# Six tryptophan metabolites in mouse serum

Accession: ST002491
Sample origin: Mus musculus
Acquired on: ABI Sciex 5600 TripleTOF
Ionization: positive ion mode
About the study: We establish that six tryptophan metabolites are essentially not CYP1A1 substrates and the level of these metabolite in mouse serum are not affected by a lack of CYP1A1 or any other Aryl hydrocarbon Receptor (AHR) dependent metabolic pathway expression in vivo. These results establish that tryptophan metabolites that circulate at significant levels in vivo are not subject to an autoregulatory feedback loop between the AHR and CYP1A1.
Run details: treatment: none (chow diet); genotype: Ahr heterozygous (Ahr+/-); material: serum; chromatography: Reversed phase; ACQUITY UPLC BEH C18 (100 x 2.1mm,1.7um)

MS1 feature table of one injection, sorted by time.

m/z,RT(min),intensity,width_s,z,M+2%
579.3342,9.54,3.2e2,41,-,-
315.1779,9.54,3.2e2,13,-,-
335.1246,9.54,2.9e2,80,-,-
485.3273,9.54,2.8e2,21,-,-
541.7493,9.54,2.5e2,13,-,-
208.9419,9.54,2.1e2,39,-,-
307.1508,9.54,2.0e2,52,-,-
447.2745,9.54,1.9e2,23,-,-
518.2221,9.54,1.8e2,31,-,-
215.1272,9.58,7.5e2,13,-,-
449.2518,9.58,4.3e2,16,-,-
713.4289,9.63,1.3e3,16,1,-
299.1223,9.63,1.3e3,10,-,-
814.4044,9.63,1.1e3,16,-,-
225.1480,9.63,1.0e3,10,-,-
317.0884,9.63,9.7e2,13,-,-
288.0380,9.63,5.1e2,13,-,-
333.8871,9.63,4.6e2,18,-,-
357.2172,9.63,3.9e2,16,-,-
521.2872,9.63,2.6e2,21,-,-
484.2841,9.63,1.3e2,16,-,-
551.3392,9.67,1.2e3,21,1,-
368.2080,9.67,1.2e3,16,2,-
263.1257,9.67,1.2e3,8,-,-
223.1322,9.67,7.4e2,10,-,-
413.1797,9.67,7.0e2,23,-,-
567.3180,9.67,6.0e2,13,-,-
339.1782,9.67,5.0e2,18,-,-
623.3619,9.67,4.3e2,16,-,-
417.2452,9.67,3.9e2,16,-,-
365.7307,9.67,3.2e2,13,-,-
98.9607,9.67,2.8e2,10,-,-
162.0757,9.67,2.3e2,80,-,-
552.2019,9.67,2.2e2,34,-,-
53.0134,9.67,2.0e2,52,-,-
55.0092,9.67,2.0e2,83,-,-
113.9626,9.67,1.8e2,52,-,-
56.0115,9.67,1.2e2,49,-,-
460.2514,9.71,7.2e2,26,-,-
297.1669,9.71,6.4e2,18,-,-
567.1940,9.71,5.9e2,28,-,-
541.7447,9.71,4.7e2,10,-,-
529.3582,9.71,3.8e2,13,-,-
607.3080,9.71,3.5e2,16,-,-
375.1986,9.71,3.1e2,13,-,-
635.1817,9.71,3.0e2,18,-,-
608.2191,9.76,1.0e3,16,-,-
390.2224,9.76,9.0e2,18,2,-
305.1343,9.76,7.6e2,16,-,-
229.1431,9.76,7.5e2,16,-,-
552.2307,9.76,7.3e2,13,-,-
305.1953,9.76,3.7e2,13,-,-
461.2685,9.76,3.5e2,23,-,-
139.1114,9.76,3.4e2,18,-,-
549.1829,9.76,3.1e2,13,-,-
266.0906,9.76,2.3e2,21,-,-
195.0997,9.76,2.2e2,16,-,-
217.1051,9.76,2.0e2,26,-,-
531.3075,9.80,1.5e3,18,1,-
565.3010,9.80,1.2e3,13,-,-
757.4532,9.80,9.2e2,18,-,-
341.1570,9.80,8.7e2,13,-,-
611.2284,9.80,7.0e2,13,-,-
543.2500,9.80,4.0e2,10,-,-
613.2246,9.80,3.8e2,26,-,-
581.9280,9.80,3.4e2,16,-,-
549.3170,9.80,2.9e2,8,-,-
296.1157,9.80,2.6e2,8,-,-
355.2081,9.80,1.6e2,21,-,-
625.1516,9.80,1.4e2,10,-,-
108.0806,9.80,1.3e2,23,-,-
595.3646,9.84,1.7e3,16,1,-
612.2331,9.84,4.6e2,16,-,-
401.2455,9.84,4.3e2,16,-,-
341.1946,9.84,4.1e2,16,-,-
573.3820,9.84,3.8e2,16,-,-
972.2634,9.84,3.6e2,10,-,-
383.2063,9.84,3.4e2,16,-,-
591.4159,9.84,3.4e2,8,-,-
387.7444,9.84,3.0e2,18,-,-
796.5236,9.84,2.6e2,10,-,-
265.1401,9.84,2.6e2,23,-,-
293.1361,9.84,2.3e2,21,-,-
267.6128,9.84,2.0e2,10,-,-
239.0923,9.84,1.9e2,16,-,-
255.0578,9.84,1.7e2,21,-,-
277.1405,9.84,1.4e2,31,-,-
124.0864,9.84,1.4e2,52,-,-
412.2350,9.89,8.2e2,18,2,-
801.4797,9.89,5.8e2,13,-,-
931.9636,9.89,5.3e2,8,-,-
373.1837,9.89,4.2e2,18,-,-
409.7580,9.89,3.8e2,16,2,-
390.2536,9.89,3.5e2,10,-,-
931.6691,9.89,2.3e2,13,-,-
126.9621,9.89,2.1e2,39,-,-
235.1321,9.89,1.6e2,16,-,-
466.3176,9.93,1.8e3,18,-,-
359.2576,9.93,1.7e3,13,-,-
430.2948,9.93,1.3e3,10,-,-
500.3000,9.93,8.3e2,10,1,-
125.0956,9.93,6.5e2,8,-,-
605.2944,9.93,2.9e2,16,-,-
518.2996,9.93,2.7e2,10,-,-
186.9561,9.93,2.1e2,47,-,-
171.1006,9.93,1.8e2,31,-,-
236.1680,9.93,8.5e1,13,-,-
639.3906,9.97,1.0e3,21,1,-
464.2824,9.97,1.0e3,23,1,-
391.2837,9.97,7.2e2,21,-,-
522.2867,9.97,5.7e2,16,-,-
609.3458,9.97,2.5e2,18,-,-
208.9442,9.97,1.5e2,31,-,-
72.9367,9.97,9.1e1,31,-,-
331.1936,10.02,3.9e2,13,-,-
128.9502,10.02,1.6e2,39,-,-
307.1222,10.02,1.6e2,18,-,-
434.2482,10.06,6.2e2,13,2,-
431.7705,10.06,3.4e2,13,2,-
634.4341,10.06,2.6e2,16,-,-
401.2175,10.06,2.0e2,10,-,-
518.2521,10.06,1.4e2,21,-,-
420.2269,10.06,1.0e2,10,-,-
69.9933,10.06,7.8e1,26,-,-
683.4170,10.10,8.9e2,18,1,-
353.2017,10.10,4.9e2,18,2,-
456.2606,10.10,4.5e2,18,2,-
453.7829,10.10,2.5e2,16,2,-
299.1846,10.10,2.1e2,10,-,-
661.4342,10.10,1.7e2,18,-,-
190.9326,10.10,1.5e2,34,-,-
445.2683,10.10,1.5e2,16,-,-
787.6018,10.10,1.2e2,26,-,-
971.9200,10.15,1.6e3,8,3,-
369.1526,10.15,1.1e3,10,-,-
425.1689,10.15,9.8e2,10,1,-
971.8069,10.15,7.3e2,10,-,-
875.2274,10.15,3.5e2,21,-,-
151.0747,10.15,3.3e2,13,-,-
678.4623,10.15,2.5e2,21,-,-
269.1727,10.15,2.4e2,18,-,-
434.2793,10.15,2.3e2,10,-,-
71.9290,10.15,1.3e2,36,-,-
930.7677,10.19,1.8e3,10,-,-
845.5148,10.19,1.7e3,10,-,-
929.8676,10.19,1.3e3,8,-,-
932.4655,10.19,1.1e3,8,-,-
932.6667,10.19,8.8e2,8,-,-
932.3693,10.19,7.5e2,8,2,-
846.3390,10.19,7.2e2,8,-,-
932.2655,10.19,6.4e2,8,-,-
935.9679,10.19,2.7e2,10,-,-
875.0261,10.19,2.5e2,13,-,-
932.0632,10.19,2.4e2,21,-,-
549.3249,10.19,1.9e2,18,-,-
653.3709,10.19,1.9e2,31,-,-
810.5996,10.19,1.9e2,16,-,-
213.1460,10.19,1.1e2,18,-,-
383.2026,10.23,1.3e3,10,1,-
727.4442,10.23,6.2e2,18,-,-
375.2173,10.23,5.4e2,18,2,-
950.2425,10.23,5.1e2,8,-,-
341.1574,10.23,3.9e2,23,-,-
89.9393,10.23,1.9e2,54,-,-
372.7395,10.23,1.7e2,16,-,-
225.1466,10.23,1.7e2,23,-,-
321.1688,10.23,1.4e2,26,-,-
68.9935,10.23,8.5e1,18,-,-
85.9407,10.23,7.5e1,28,-,-
223.1309,10.28,7.0e2,13,-,-
255.1577,10.28,3.9e2,23,-,-
478.2710,10.28,3.9e2,16,-,-
60.0442,10.28,1.5e2,52,-,-
183.1370,10.28,1.3e2,18,-,-
266.1725,10.32,1.8e3,8,-,-
273.1697,10.32,4.5e2,8,-,-
226.1801,10.36,8.7e2,13,-,-
244.1908,10.36,5.9e2,10,-,-
397.2287,10.36,5.1e2,18,-,-
414.0959,10.36,4.0e2,28,-,-
343.1747,10.36,3.6e2,18,-,-
243.1588,10.40,5.7e2,8,-,-
771.4700,10.40,4.9e2,18,-,-
500.2877,10.40,2.3e2,16,-,-
972.5817,10.45,1.8e3,13,3,-
873.2277,10.45,1.6e3,13,2,-
988.9220,10.45,1.4e3,10,-,-
875.6221,10.45,1.0e3,18,-,-
875.8211,10.45,1.0e3,16,-,-
391.2839,10.45,8.5e2,13,-,-
983.9068,10.45,5.8e2,23,-,-
983.7979,10.45,5.1e2,23,-,-
977.5811,10.45,5.1e2,13,1,-
988.0283,10.45,4.6e2,21,-,-
956.5819,10.49,1.7e3,13,-,-
355.1719,10.49,1.4e3,10,-,-
873.9271,10.49,1.3e3,21,-,-
975.0261,10.49,1.3e3,18,3,-
976.6881,10.49,1.3e3,21,-,-
975.4714,10.49,1.2e3,10,-,-
